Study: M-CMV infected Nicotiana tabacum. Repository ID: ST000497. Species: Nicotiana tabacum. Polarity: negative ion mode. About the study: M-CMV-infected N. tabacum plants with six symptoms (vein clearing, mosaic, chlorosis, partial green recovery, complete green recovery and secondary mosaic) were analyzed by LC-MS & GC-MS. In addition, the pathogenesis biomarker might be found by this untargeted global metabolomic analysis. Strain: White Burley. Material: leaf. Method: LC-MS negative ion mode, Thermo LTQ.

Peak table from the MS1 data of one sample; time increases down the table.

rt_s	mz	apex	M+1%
336	371.6	7.9e3	-
336	296.4	7.5e3	-
336	373.5	7.0e3	-
336	469.5	6.3e3	-
336	372.4	3.8e3	-
336	823.5	3.0e3	-
336	200.3	2.1e3	-
336	352.5	9.8e3	-
336	351.3	9.1e3	-
336	777.5	8.4e3	54
336	983.5	4.5e3	51
336	835.7	4.4e3	-
336	865.7	3.5e3	65
336	606.8	2.9e3	-
336	753.6	2.8e3	-
336	826.8	2.2e3	-
336	188.2	1.9e3	-
337	886.8	9.6e3	-
337	711.6	6.5e3	-
337	983.2	4.3e3	54
337	680.5	3.6e3	-
337	682.7	3.4e3	-
337	579.4	3.4e3	-
337	626.6	3.1e3	-
337	387.4	2.9e3	-
337	824.8	2.8e3	-
337	383.1	2.6e3	-
337	451.5	2.5e3	-
337	118.1	2.3e3	-
337	617.5	9.8e3	49
337	326.8	9.5e3	-
337	863.7	7.8e3	-
337	731.6	6.6e3	-
337	742.7	5.2e3	-
337	550.9	4.2e3	-
337	88.0	4.2e3	-
337	928.5	3.8e3	-
337	374.4	3.7e3	-
337	999.5	2.3e3	-
337	106.2	9.5e3	-
